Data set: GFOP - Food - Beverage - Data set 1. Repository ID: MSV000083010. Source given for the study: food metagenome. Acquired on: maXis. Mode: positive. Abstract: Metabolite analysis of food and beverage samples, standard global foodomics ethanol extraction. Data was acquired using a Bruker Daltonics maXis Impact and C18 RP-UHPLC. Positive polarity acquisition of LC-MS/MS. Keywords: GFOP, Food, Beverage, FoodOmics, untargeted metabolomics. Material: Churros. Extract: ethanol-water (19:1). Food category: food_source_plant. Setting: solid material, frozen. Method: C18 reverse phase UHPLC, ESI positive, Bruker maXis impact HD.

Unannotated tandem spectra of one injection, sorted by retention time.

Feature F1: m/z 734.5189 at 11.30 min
733.5136 -- 3
734.5188 -- 100
735.0174 -- 80

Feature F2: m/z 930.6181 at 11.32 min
200.1237 -- 2
417.2457 -- 1
475.2905 -- 2
533.3310 -- 3
591.3669 -- 3
649.4130 -- 2
707.4577 -- 3
708.4609 -- 2
765.4944 -- 2
823.5650 -- 2
907.6197 -- 2
908.1215 -- 1
928.6420 -- 3
930.6195 -- 100

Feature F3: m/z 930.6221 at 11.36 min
87.0439 -- 2
99.0833 -- 1
117.0916 -- 2
157.1244 -- 2
200.1221 -- 1
475.2999 -- 1
533.3307 -- 1
649.4154 -- 2
765.5048 -- 1
794.6145 -- 1
823.5401 -- 2
881.5782 -- 2
928.1505 -- 2
930.6221 -- 100

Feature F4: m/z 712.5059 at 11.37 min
711.4316 -- 47
712.4404 -- 17
712.5059 -- 100

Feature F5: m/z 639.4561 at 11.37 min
637.4374 -- 5
639.4542 -- 100

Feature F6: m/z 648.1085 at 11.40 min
447.2916 -- 3
648.1090 -- 100

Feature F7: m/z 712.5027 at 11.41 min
711.4304 -- 86
712.5039 -- 100

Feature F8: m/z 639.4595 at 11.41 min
175.1329 -- 4
380.2499 -- 7
409.2693 -- 6
438.2909 -- 7
496.3273 -- 4
526.3514 -- 4
639.4558 -- 100

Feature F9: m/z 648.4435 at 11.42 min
380.2418 -- 2
389.2520 -- 2
447.2912 -- 2
525.3492 -- 1
563.3602 -- 1
621.4269 -- 2
646.4716 -- 1
648.4441 -- 100

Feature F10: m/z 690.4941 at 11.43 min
687.4628 -- 7
687.6390 -- 21
687.7830 -- 5
688.1376 -- 6
688.6417 -- 8
690.4895 -- 100

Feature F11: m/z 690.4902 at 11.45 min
687.4465 -- 4
687.7930 -- 4
690.4923 -- 100

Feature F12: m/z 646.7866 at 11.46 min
115.9635 -- 56
157.1125 -- 55
409.2591 -- 53
409.7715 -- 84
438.2860 -- 83
438.7974 -- 69
447.3017 -- 69
505.3363 -- 57
621.4285 -- 53
632.0895 -- 52
632.4241 -- 100
632.7568 -- 57
643.7647 -- 89
644.1047 -- 62

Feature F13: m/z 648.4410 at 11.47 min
331.2148 -- 2
380.2469 -- 1
389.2492 -- 2
409.2624 -- 1
438.2975 -- 2
447.2912 -- 1
448.3015 -- 1
467.3108 -- 2
475.2802 -- 1
563.3948 -- 1
621.4243 -- 1
632.0855 -- 2
632.4262 -- 2
648.4426 -- 100

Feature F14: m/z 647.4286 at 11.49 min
380.2446 -- 7
389.2553 -- 6
409.2674 -- 10
496.3253 -- 6
505.3393 -- 6
525.3531 -- 6
632.0906 -- 7
632.7597 -- 5
644.4407 -- 5
645.4694 -- 4
647.4236 -- 100

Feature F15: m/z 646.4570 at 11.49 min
157.1151 -- 53
389.2551 -- 66
409.2677 -- 56
438.2924 -- 100
447.2930 -- 54
467.3069 -- 92
496.3278 -- 93
563.3827 -- 66
621.4299 -- 54
632.0906 -- 69
632.4257 -- 55
643.4507 -- 73
643.7766 -- 80
644.1026 -- 65

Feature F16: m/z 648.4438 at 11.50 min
115.9670 -- 1
313.1971 -- 1
365.1041 -- 1
380.2459 -- 1
409.2648 -- 1
447.3010 -- 1
505.3401 -- 1
510.3218 -- 1
621.4126 -- 1
632.0808 -- 1
632.4217 -- 2
633.0867 -- 1
646.4208 -- 1
648.4428 -- 100

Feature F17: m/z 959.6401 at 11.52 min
99.0840 -- 2
157.1220 -- 3
186.1255 -- 2
200.1218 -- 2
203.1301 -- 2
475.2836 -- 2
591.3710 -- 4
649.4185 -- 2
707.4578 -- 4
823.5488 -- 2
957.1625 -- 4
957.6772 -- 3
959.6414 -- 100

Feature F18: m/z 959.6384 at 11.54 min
99.0823 -- 2
117.0928 -- 2
533.3542 -- 2
649.4029 -- 2
957.1494 -- 2
957.6497 -- 2
959.6411 -- 100

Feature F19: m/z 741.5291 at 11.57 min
195.0032 -- 7
433.2350 -- 7
741.5262 -- 100

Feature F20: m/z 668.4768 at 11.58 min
646.4357 -- 4
666.7794 -- 23
668.4758 -- 100

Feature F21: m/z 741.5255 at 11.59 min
741.4075 -- 5
741.5269 -- 100

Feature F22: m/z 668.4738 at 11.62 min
665.4317 -- 4
666.7794 -- 38
668.4751 -- 100

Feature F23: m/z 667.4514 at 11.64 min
351.2187 -- 3
447.2969 -- 3
651.7493 -- 4
664.4559 -- 3
667.4484 -- 100

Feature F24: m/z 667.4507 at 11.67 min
621.4156 -- 2
646.4196 -- 2
651.4197 -- 2
651.7774 -- 2
667.4530 -- 100

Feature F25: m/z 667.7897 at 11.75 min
157.1202 -- 1
351.2232 -- 1
389.2538 -- 1
410.2730 -- 1
438.2853 -- 1
438.7883 -- 1
447.2926 -- 2
452.2853 -- 1
563.3698 -- 1
621.4219 -- 2
651.4332 -- 2
651.7723 -- 2
652.1018 -- 1
667.7888 -- 100

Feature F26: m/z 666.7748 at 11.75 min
158.9896 -- 2
175.1342 -- 2
380.7482 -- 4
417.2411 -- 3
447.3015 -- 3
466.3061 -- 2
505.3419 -- 3
621.4163 -- 5
622.0349 -- 3
649.4250 -- 2
651.4356 -- 4
651.7767 -- 7
663.4559 -- 6
666.7722 -- 100

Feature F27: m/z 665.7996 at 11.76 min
409.2714 -- 42
438.2821 -- 52
438.7896 -- 32
447.2944 -- 73
496.3308 -- 34
621.4208 -- 35
651.4317 -- 100
651.7756 -- 87
652.1129 -- 72
662.7875 -- 65
663.1222 -- 65
663.4399 -- 61

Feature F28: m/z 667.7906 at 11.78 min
409.2757 -- 1
447.3005 -- 1
467.3109 -- 1
475.2873 -- 1
496.3343 -- 1
496.8348 -- 1
505.3372 -- 1
525.3564 -- 1
533.3314 -- 1
563.3835 -- 1
621.4112 -- 1
651.4363 -- 1
651.7653 -- 2
667.7907 -- 100

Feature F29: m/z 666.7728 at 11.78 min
409.2692 -- 4
438.2889 -- 4
447.2975 -- 4
467.3163 -- 3
496.3235 -- 4
505.3439 -- 4
525.3551 -- 4
539.3456 -- 3
649.4240 -- 3
651.7710 -- 5
652.1053 -- 5
663.4418 -- 3
663.4741 -- 5
666.7731 -- 100

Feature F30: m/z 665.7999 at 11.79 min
409.2642 -- 56
423.2611 -- 59
438.2901 -- 58
505.3349 -- 63
649.4075 -- 52
651.4410 -- 71
651.7778 -- 65
662.4517 -- 44
662.7821 -- 90
663.1148 -- 100
663.4729 -- 59

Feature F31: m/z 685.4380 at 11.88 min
685.4382 -- 100

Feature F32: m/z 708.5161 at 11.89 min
439.2050 -- 9
495.2671 -- 56
496.2717 -- 19
551.2567 -- 4
551.3323 -- 96
552.3337 -- 31
553.3350 -- 7
607.3934 -- 100
608.3963 -- 41
609.3983 -- 12
663.4551 -- 84
664.4617 -- 38
665.4602 -- 7
705.8085 -- 4

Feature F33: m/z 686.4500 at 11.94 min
157.1210 -- 2
417.2458 -- 3
591.3765 -- 3
667.4533 -- 2
670.7877 -- 5
671.1155 -- 4
671.4478 -- 3
683.4249 -- 2
684.4324 -- 2
686.4531 -- 100

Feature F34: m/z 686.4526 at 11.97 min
481.3069 -- 2
670.7898 -- 4
671.1176 -- 7
671.7996 -- 2
683.4431 -- 2
684.4650 -- 2
686.4525 -- 100

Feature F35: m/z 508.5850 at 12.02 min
256.3012 -- 3
508.5838 -- 100

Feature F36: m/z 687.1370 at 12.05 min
117.0909 -- 1
313.1969 -- 2
438.7921 -- 1
496.3288 -- 1
505.3372 -- 1
554.3726 -- 1
559.5228 -- 2
615.4977 -- 1
621.4151 -- 1
670.7784 -- 2
671.1207 -- 3
685.3593 -- 1
685.4384 -- 10
687.1381 -- 100

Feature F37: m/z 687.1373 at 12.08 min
380.2480 -- 1
409.2712 -- 1
447.3043 -- 1
560.5155 -- 1
615.4957 -- 3
616.5064 -- 4
617.5073 -- 2
679.4684 -- 1
681.8884 -- 1
685.4371 -- 7
687.1365 -- 100

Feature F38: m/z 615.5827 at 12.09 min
559.5244 -- 6
615.5818 -- 100

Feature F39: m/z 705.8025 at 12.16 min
641.5174 -- 6
686.8098 -- 8
687.1450 -- 4
690.1306 -- 7
690.4561 -- 5
705.8026 -- 100

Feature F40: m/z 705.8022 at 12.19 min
539.3425 -- 3
670.7841 -- 3
686.8126 -- 8
687.1346 -- 8
690.1158 -- 7
690.4599 -- 9
690.8117 -- 6
705.8022 -- 100

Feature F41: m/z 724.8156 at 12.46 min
685.4345 -- 11
686.4464 -- 7
706.1491 -- 9
706.4806 -- 11
706.8299 -- 7
709.4723 -- 8
724.8080 -- 100

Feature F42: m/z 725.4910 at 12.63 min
685.4418 -- 23
725.4933 -- 100

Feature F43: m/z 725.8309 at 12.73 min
467.3075 -- 2
685.4341 -- 3
722.4911 -- 2
725.8324 -- 100

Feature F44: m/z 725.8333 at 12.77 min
685.4349 -- 4
704.4656 -- 3
725.8325 -- 100

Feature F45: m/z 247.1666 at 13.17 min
83.0627 -- 4
107.0597 -- 10
124.0873 -- 100
125.0908 -- 6
148.0865 -- 26
165.1142 -- 10
189.1135 -- 3
245.1494 -- 2
